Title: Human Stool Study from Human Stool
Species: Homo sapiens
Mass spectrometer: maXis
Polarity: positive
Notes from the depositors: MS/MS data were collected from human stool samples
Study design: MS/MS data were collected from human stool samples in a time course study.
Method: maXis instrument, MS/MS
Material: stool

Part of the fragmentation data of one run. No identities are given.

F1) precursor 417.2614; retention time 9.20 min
SHORT	145.0598	182.9989	187.1509	215.1060	243.1969	265.1986	282.1414	311.2032	331.2321	359.2685	370.3149
MEDIUM	135.1133	350.2309
TALL	417.2618

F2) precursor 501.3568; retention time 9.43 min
SHORT	97.0306	135.1003	137.0643	147.1210	178.1009	187.1338	255.1257	282.2019	315.9844	377.1953	441.2191
MEDIUM	443.2715	499.3963
TALL	501.3565

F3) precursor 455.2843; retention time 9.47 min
MEDIUM	94.0657	97.0678	98.9875	109.1039	135.1142	165.0925	173.0251	206.8807	219.1630	235.1557	313.2657	341.2097	343.1623
TALL	155.0126

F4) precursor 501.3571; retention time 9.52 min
SHORT	123.0819	134.9963	141.0726	155.0153	195.0247	245.1448	252.9492	313.2701	331.2250	341.1850	409.0936	499.3342	499.3710
TALL	501.3569

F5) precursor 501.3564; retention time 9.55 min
SHORT	171.1143	184.0762	220.1291	225.1772	250.1683	260.1378	263.2440	327.2484	340.8644	361.2152	366.2727	460.0350	499.3826
TALL	501.3576

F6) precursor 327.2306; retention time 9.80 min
SHORT	105.0716	106.0723	107.0840	109.0615	119.0888	123.1193	145.8220	147.1146	149.1369	165.1277	175.1450	290.3172	305.1537
TALL	327.2307

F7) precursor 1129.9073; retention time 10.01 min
SHORT	135.1172	149.1346	169.1239	177.1633	195.1391	209.1547	223.1700	245.2270	263.2011	323.2757	361.3040
MEDIUM	341.2857	360.2999
TALL	359.2971

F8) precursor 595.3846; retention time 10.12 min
SHORT	137.1288	242.1540	265.2025	293.2395	301.2126	302.1450	303.1538	317.2127	321.2448	549.2512
MEDIUM	320.2274
TALL	301.1424	319.2264	595.3832

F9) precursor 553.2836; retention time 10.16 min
SHORT	163.1504	277.2259	319.2328	453.2654	454.2764	465.2319	481.2511	509.2588	525.3074	536.2746	551.2751
MEDIUM	525.2786
TALL	551.3574	553.2839

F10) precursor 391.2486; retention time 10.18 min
SHORT	109.1048	122.0040	133.1023	140.9997	149.1332	173.1359	255.1199	292.7102	307.2151	332.2348	353.1846	357.2834
MEDIUM	331.2267
TALL	391.2486

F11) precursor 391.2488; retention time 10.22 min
MEDIUM	107.0888	161.1351	175.1468	177.0232	203.1130	238.0762	249.1859	297.1069	331.2314	339.2843	340.2711	353.1866	369.1695
TALL	391.2493

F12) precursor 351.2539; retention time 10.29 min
SHORT	95.0866	108.0572	109.1053	123.0800	135.0798	143.1082	165.1561	184.0739	191.0785	193.0482	209.1115	266.9733	349.2352
TALL	351.2527

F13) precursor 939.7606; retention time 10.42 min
SHORT	340.2265	341.2089	358.2366	376.2510	641.4979
MEDIUM	339.2227	357.2344	375.2439	640.4954
TALL	639.4918

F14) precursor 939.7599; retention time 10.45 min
SHORT	321.2119	340.2260	341.2104	358.2367	376.2494	641.4972	643.4836
MEDIUM	339.2227	357.2343	375.2440	640.4951
TALL	639.4927

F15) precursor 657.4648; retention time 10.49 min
SHORT	323.2561	341.1814	357.1968	373.1932
MEDIUM	271.0869	299.1162	336.1787	338.1878	339.1853	356.1981	360.2593
TALL	337.1836	355.1938	359.2574

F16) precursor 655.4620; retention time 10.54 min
MEDIUM	271.0866	327.2304	336.1776	339.1853	351.2511	352.2562	354.1946	356.1981	357.1949	359.2569	371.1901	373.1944
TALL	337.1840	355.1942

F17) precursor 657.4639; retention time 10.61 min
MEDIUM	199.0280	271.0842	289.0958	299.1171	336.1802	338.1849	339.1846	356.1975	357.1950
TALL	321.2418	327.2314	337.1834	355.1942	359.2576

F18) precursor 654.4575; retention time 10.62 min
SHORT	215.0561	271.0868	338.1854	354.1915	356.1977	371.1916	373.1953
MEDIUM	323.2592	327.2294	336.1793	352.2558
TALL	337.1834	351.2523	355.1946

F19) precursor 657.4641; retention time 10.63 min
MEDIUM	185.0121	271.0872	299.1165	327.2320	336.1787	339.1859	356.1975	357.1942	359.2565	363.2880	373.1931
TALL	321.2413	337.1832	355.1936

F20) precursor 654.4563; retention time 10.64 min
MEDIUM	215.0608	271.0865	321.2428	322.2471	336.1770	337.1840	351.2547	353.1815	354.1894	356.1956	372.1949	373.1922
TALL	355.1930	371.1891

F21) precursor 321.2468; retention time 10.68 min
MEDIUM	123.1176	125.1054	145.1007	217.1122	277.7627
TALL	109.1042	121.1028	135.1183	161.1310	163.1520	173.1351	201.1659	235.1314	305.2529

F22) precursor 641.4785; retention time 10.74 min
SHORT	109.1021	141.1285	245.2274	253.2545	263.2392	281.2475	300.2631	321.2392	323.2995	341.2062	345.2369
MEDIUM	299.2601	344.2275
TALL	343.2241

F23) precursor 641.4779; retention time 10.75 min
SHORT	121.1011	123.1171	141.1291	263.2379	281.2487	300.2661	321.2406	323.2399	323.2978	341.2143	345.2378
MEDIUM	299.2595	344.2293
TALL	343.2237

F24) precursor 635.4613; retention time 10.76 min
SHORT	281.2525	299.2587	322.2437	335.2604	337.2659	338.2127	339.2081	374.2340
MEDIUM	356.2214	373.2318	635.4601
TALL	321.2408	337.2112	355.2178

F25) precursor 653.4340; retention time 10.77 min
SHORT	217.0549	354.1841	357.1806	374.1926	375.1866	653.4384
MEDIUM	215.0597	271.0849	353.1799	355.1811	372.1939	391.2014
TALL	371.1895	373.1909

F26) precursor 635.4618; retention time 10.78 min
SHORT	335.1324	335.2583	337.2628
MEDIUM	299.2581	322.2456	338.2119	339.2037	356.2206	374.2274	635.4595
TALL	321.2410	337.2085	355.2177	373.2311

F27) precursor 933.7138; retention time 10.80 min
SHORT	337.2058	338.2099	343.2220	356.2205	373.2304	374.2366	637.4672
MEDIUM	355.2183	636.4653
TALL	635.4616

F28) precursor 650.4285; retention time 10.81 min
SHORT	215.0578	299.1162	350.1558	354.1855	369.1893
MEDIUM	271.0856	321.2430	352.1745	353.1792	355.1844	370.1930	372.1924	373.1910
TALL	371.1920

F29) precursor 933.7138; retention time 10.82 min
SHORT	337.2081	338.2126	343.2238	356.2211	373.2299	374.2282	637.4664	638.4679
MEDIUM	355.2184	636.4637
TALL	635.4611

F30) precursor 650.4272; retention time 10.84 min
SHORT	271.0827	322.2524	350.1583	354.1843	355.1799	369.1934
MEDIUM	215.0622	321.2421	352.1757	353.1797	370.1938	372.1910	373.1920
TALL	371.1896

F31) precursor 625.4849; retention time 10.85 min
SHORT	322.2455	323.2464	324.2473	325.2155	328.2891	329.2423	345.2432	477.9986	540.0052	623.0400
MEDIUM	321.2419	328.2364	622.0334
TALL	327.2314

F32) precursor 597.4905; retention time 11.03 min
MEDIUM	141.1283	179.1509	224.1801	262.1819	281.2451	299.2578	301.1933	302.1537	303.1466	319.2340	342.2582
TALL	301.1442	321.2412	597.4910

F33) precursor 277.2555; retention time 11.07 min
SHORT	121.0444	128.0671	135.1226	150.1336	183.9180	208.9336	215.1129	216.9389	220.0622	232.1424	257.2774	275.1649
MEDIUM	156.8861
TALL	149.0250

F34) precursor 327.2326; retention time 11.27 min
SHORT	95.0519	150.1460	184.0504	201.1636	214.1202	229.1992	231.1202	239.1485	260.1425	285.1797	303.1872
MEDIUM	135.1241	325.2091
TALL	327.2339

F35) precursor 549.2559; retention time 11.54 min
SHORT	293.1877	311.1959	312.1987	421.2492	422.2447	478.2355	492.2121	493.2623	494.2628	520.2691	547.4967
MEDIUM	521.2610	522.2631
TALL	549.2544

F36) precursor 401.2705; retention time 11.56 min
SHORT	109.1037	112.0548	113.0610	120.0814	123.1170	135.0848	135.1299	145.1082	147.1193	195.0368	215.0024	266.1529	399.3080
TALL	401.2699

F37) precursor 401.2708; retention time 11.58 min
SHORT	91.0524	95.0535	95.0863	105.0740	113.0633	121.1069	123.1194	125.0213	135.1220	167.0958	175.1509	314.8067	316.3322
TALL	401.2714

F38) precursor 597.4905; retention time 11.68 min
SHORT	119.0918	203.0939	203.1477	217.0476	218.1281	302.2187	319.0073	365.2751	401.2735	465.2682	513.7700
MEDIUM	301.2133	323.2552
TALL	597.4880

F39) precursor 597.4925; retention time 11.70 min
SHORT	113.1326	188.0467	206.0648	252.1323	276.1058	280.0969	591.3471
MEDIUM	273.1740	301.2150	303.2378	325.1501	327.2342	595.2990
TALL	597.4904

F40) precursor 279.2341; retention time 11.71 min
SHORT	104.9824	119.0843	148.9719	156.8933	156.9661	176.0043	193.0929	208.1031	221.1108
MEDIUM	95.0900	133.1052	243.1316	252.1221
TALL	149.0247

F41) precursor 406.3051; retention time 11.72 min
MEDIUM	55.0045	109.0994	110.0712	129.0230	145.1034	159.0325	165.0264	198.0997	238.1568	241.1293	252.1262	306.3161	312.1992
TALL	406.3070

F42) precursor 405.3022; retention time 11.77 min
SHORT	96.9566	103.0585	118.9802	149.0495	149.1344	153.1322	162.9922	200.0290	202.0526	211.0423	212.0340	267.1916	403.2720
TALL	405.3018

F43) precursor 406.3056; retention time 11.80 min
MEDIUM	92.8748	127.0752	144.9934	155.0051	171.0116	173.1314	181.0881	224.0527	256.0807	271.0430	271.1281	320.2905	341.3698
TALL	406.3040

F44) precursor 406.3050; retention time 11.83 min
MEDIUM	101.9778	112.9995	149.0569	149.0981	169.0125	181.0185	227.0334	290.9963	319.1829	327.2282	333.6897	404.2841
TALL	337.2023	406.3037

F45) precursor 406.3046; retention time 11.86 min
SHORT	144.9978	147.1215	155.0173	157.0630	165.1307	175.1622	184.0824	202.1032	246.1394	366.8033	373.1654	404.2780
MEDIUM	337.2090
TALL	406.3042

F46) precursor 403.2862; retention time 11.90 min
SHORT	109.1075	116.0754	156.9884	223.0684	243.9552	273.1462	274.1537	281.0789	286.0730	319.1906	337.2066	343.2707	401.2648
TALL	403.2863

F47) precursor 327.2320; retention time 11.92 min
SHORT	97.9691	111.0826	128.1685	167.0983	185.1277	206.0446	207.1790	217.1235	226.1966	245.2360	248.1051	325.2340
MEDIUM	95.0887
TALL	327.2320

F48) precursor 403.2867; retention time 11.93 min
SHORT	121.1058	155.0147	172.0240	202.8785	211.0914	212.0716	237.1913	266.9382	270.8136	319.1939	337.2164	343.2693	401.2697
TALL	403.2874

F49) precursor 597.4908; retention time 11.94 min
SHORT	133.0869	203.1401	209.1379	320.2017	338.2137	355.2663	411.3783	563.2423	595.5419
MEDIUM	301.2192	319.1967	319.2672
TALL	337.2061	597.4899

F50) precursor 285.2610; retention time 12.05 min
MEDIUM	91.0543	149.0981	171.1173	243.2117
TALL	121.1061	131.0846	133.1035	135.0828	145.1047	147.1169	151.1146	161.1362	165.1256	269.2276

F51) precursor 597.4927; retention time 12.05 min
SHORT	109.1022	149.1369	303.2776	317.2565	321.2867	335.1961	338.2067	339.2463	352.2486
MEDIUM	301.2176	337.2092	355.2238	355.2630
TALL	597.4906

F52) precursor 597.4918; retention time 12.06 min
SHORT	109.1035	135.1201	261.2016	301.2152	302.2210	312.9229	319.2597	320.1994	338.2064	437.2206
MEDIUM	319.2012	356.2639
TALL	337.2074	597.4897

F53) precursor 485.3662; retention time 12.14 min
SHORT	95.0869	150.1340	165.0928	171.0337	213.1674	214.0564	225.1946	232.0551	251.1015	269.1384	304.2982	309.7630	330.2456
TALL	485.3647

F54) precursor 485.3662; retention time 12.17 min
SHORT	81.0930	173.0139	183.0462	191.1509	195.1411	211.0630	249.0899	271.9604	291.0544	365.3100	396.0274	403.2898	483.4174
TALL	485.3655

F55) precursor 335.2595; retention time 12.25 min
MEDIUM	107.0949	140.9939	149.0233	157.9941	160.9771	165.0153	167.0161	174.9857	179.0142	185.0134	198.0148	201.0089	277.2602
TALL	335.2585

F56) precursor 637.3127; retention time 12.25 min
SHORT	147.1193	189.1626	239.0497	327.2334	526.1946	583.2560
MEDIUM	335.2585	337.0240	393.0884	469.1231	525.1837	582.2543	637.3124
TALL	581.2485

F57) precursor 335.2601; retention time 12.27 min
MEDIUM	132.0435	140.9848	143.0050	149.0261	155.0002	157.0187	163.0078	169.0188	169.8713	170.9949	184.9937	281.1496	289.2213
TALL	335.2586

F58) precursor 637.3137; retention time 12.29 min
SHORT	147.1196	325.2166	327.2308	338.0278	394.0941	469.1264
MEDIUM	335.2629	337.0268	393.0894	525.1833	526.1877	582.2540	637.3099
TALL	581.2495

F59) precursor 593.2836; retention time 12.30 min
SHORT	297.2837	459.2248	461.2345	462.2433	463.2555	487.2576	492.2618	505.2292	534.2623	535.2706	564.2401	591.2662
MEDIUM	533.2604
TALL	593.2833

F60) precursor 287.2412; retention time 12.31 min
MEDIUM	105.0728	106.0763	107.0883	135.0839	143.0886	145.1032	161.1287	173.1407	185.1320	213.1678	229.2005	285.2245
TALL	119.0868	287.2392

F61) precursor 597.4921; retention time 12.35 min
SHORT	256.0683	264.2657	265.2592	301.2178	302.2182	319.2584	320.2647	507.2559	534.2697	535.2721	595.3668
MEDIUM	594.2830	595.2921
TALL	597.4920

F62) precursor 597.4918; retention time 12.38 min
SHORT	302.2227	303.2323	319.2630	460.2261	461.2315	462.2437	493.2587	534.2629	535.2673	536.2719
MEDIUM	301.2172	594.2819	595.2955
TALL	597.4913

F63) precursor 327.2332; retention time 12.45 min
SHORT	80.8729	119.0852	123.1166	147.1146	149.1322	165.1311	216.8896	222.2295	224.0229	233.8968	235.8983	325.2481
MEDIUM	325.2137
TALL	327.2327

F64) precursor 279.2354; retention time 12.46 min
SHORT	99.9566	107.0887	120.0844	121.0295	121.0557	133.0986	134.0963	148.1024	182.0337	201.0512	213.1734	218.0975
MEDIUM	150.0279
TALL	149.0251

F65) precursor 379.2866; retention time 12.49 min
SHORT	109.1047	126.9856	151.0062	153.0264	158.9776	161.1327	174.9909	191.0080	199.0102	297.3276	331.2097	331.2437	377.3052
TALL	379.2850

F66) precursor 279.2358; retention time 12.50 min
SHORT	105.0749	110.1057	112.0908	150.0265	164.1417	169.1039	179.1462	189.1745	194.0972	252.9952	257.0998	261.2599
MEDIUM	121.0317
TALL	149.0253

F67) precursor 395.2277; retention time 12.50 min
MEDIUM	116.9759	156.9809	167.0361	172.9942	184.9870	185.0132	189.0078	199.0043	313.1736	331.1824
TALL	143.0022	158.9978	173.0144	174.9920

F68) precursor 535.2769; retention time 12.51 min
SHORT	296.9711	431.1082	433.2006	434.2462	435.2594	437.2760	447.2201	449.2404	463.2895	508.2786	509.2979	533.2642
MEDIUM	507.2824
TALL	535.2759

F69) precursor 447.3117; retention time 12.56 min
SHORT	132.0980	151.0784	151.1266	173.0630	177.0892	185.9264	201.1259	202.1712	327.2715	331.1740	387.2939	388.2992
MEDIUM	165.0914
TALL	447.3130

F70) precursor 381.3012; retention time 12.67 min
MEDIUM	131.0021	153.0227	157.0174	172.9927	181.0530	187.0072	191.0026	199.0039
TALL	170.9971	174.9907	184.9898	185.0129	189.0068	199.0293

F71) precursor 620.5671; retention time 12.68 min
MEDIUM	104.1096	187.0097	189.0076	262.2577	331.9496	336.1828	354.1971	413.9763	455.9886	477.9947	558.0256	561.2653	618.5435
TALL	540.0141

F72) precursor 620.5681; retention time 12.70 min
MEDIUM	125.9935	185.0135	289.9456	331.9590	339.1756	350.9517	351.9625	354.2000	393.9730	413.9779	415.9834
TALL	477.9924	540.0106	558.0237

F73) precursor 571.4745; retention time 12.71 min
MEDIUM	107.0855	121.1081	135.1195	149.1342	173.1347	265.2537	266.2961	279.2348	288.1685	569.4985	569.5449
TALL	109.1027	247.2419	571.4731

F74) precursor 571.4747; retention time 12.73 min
SHORT	111.1206	139.1130	163.1497	177.1268	247.2432	282.2864	351.2480	569.4926
MEDIUM	109.1015	135.1185	265.2544	279.2323	297.2825
TALL	571.4742

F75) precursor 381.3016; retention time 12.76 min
MEDIUM	131.0019	140.9948	153.0232	155.0161	167.0393	181.0538	184.9881	195.0698
TALL	170.9966	172.9925	174.9907	185.0122	189.0094	199.0282

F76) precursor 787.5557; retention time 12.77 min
SHORT	180.1106	283.2668	321.2437	360.3257	361.2524	387.2749	403.2823	486.2805	606.6304	785.5784
MEDIUM	184.0759	405.3015	406.3250
TALL	787.5558

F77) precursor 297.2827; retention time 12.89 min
MEDIUM	98.0955	217.7868	284.9490
TALL	115.9693	119.0869	130.1229	210.8828	212.1244	217.8836	232.9285	233.9033	257.2471	267.1112	295.2135

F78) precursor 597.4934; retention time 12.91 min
SHORT	115.0907	125.0623	142.0789	211.1453	225.1464	292.2327	301.2186	302.2232	319.2633	320.2695	339.2326	440.2927	595.7510
TALL	597.4943

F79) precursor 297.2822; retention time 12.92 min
TALL	99.0724	115.9674	117.0545	117.9589	133.1057	137.1352	145.0967	175.1542	195.1151	215.8881	233.9022	252.9260	257.2495	281.1167

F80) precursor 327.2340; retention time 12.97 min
SHORT	98.9796	115.9625	202.8707	210.8884	215.8954	222.8648	261.8984	265.2566	280.9171	285.1877
MEDIUM	230.8693	233.9020	263.8950
TALL	327.2313

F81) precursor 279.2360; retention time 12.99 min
SHORT	110.0486	121.0271	134.1053	147.1176	163.1377	165.1343	171.1084	199.8698	240.2760	251.1087	251.2474	258.8821	266.1671
TALL	149.0262

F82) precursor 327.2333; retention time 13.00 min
SHORT	115.9704	117.9639	120.0913	163.9105	165.1132	210.8863	211.8816	217.8909	219.1445	220.8685	233.8989	240.8750	261.8995
TALL	327.2346

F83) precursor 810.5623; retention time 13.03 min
SHORT	185.0810	252.2704	256.2576	317.0758	464.2914
MEDIUM	184.0752	207.0073	266.2834	286.0740	336.2360	508.3062	552.5419
TALL	238.2540	480.2743

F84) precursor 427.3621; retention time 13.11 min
SHORT	70.0819	109.1072	133.0668	135.0856	137.0992	154.0739	159.0907	167.1043	175.0109	181.8679	205.1621	425.3719
MEDIUM	166.0974
TALL	165.0941

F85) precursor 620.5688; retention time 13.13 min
MEDIUM	262.2558	265.2499	267.9503	274.9422	284.2853	287.9434	324.2487	351.9614	455.9963	478.0052	617.4488
TALL	476.0013	540.0112	558.0245

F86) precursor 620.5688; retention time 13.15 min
MEDIUM	121.1020	149.1369	247.2413	262.2580	264.2726	282.2865	288.9517	289.9439	415.9756	475.9978	477.9990	558.0319	618.4324
TALL	540.0151

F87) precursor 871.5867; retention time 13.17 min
SHORT	269.1100	282.2914	342.9041	489.8488	679.9767	837.2843	867.6624	869.6250
MEDIUM	533.2634	534.2643	592.2815	594.2895
TALL	593.2843	871.5807

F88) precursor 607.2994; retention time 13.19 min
SHORT	309.1231	447.2249	460.2319	461.2414	488.2672	519.2463	548.2807	549.2784	564.5581	575.2746	579.3010	605.5963
MEDIUM	547.2770
TALL	607.3005

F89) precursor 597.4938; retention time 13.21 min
SHORT	178.1712	265.2548	301.2169	302.2210	303.2251	317.2485	319.2637	320.2686	595.3836	595.5021
TALL	597.4929

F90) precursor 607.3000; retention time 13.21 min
SHORT	447.2249	459.2220	461.2375	462.2410	505.2422	519.2562	548.2769	549.2836	564.5590	565.5595	575.2831	578.2571
MEDIUM	547.2781
TALL	607.2992

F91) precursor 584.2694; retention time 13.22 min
SHORT	165.0984	211.0889	224.1009	227.1204	269.1086	271.1092	271.1456	285.1225	287.1391	301.1543	584.2681
MEDIUM	286.1333	300.1451
TALL	299.1430
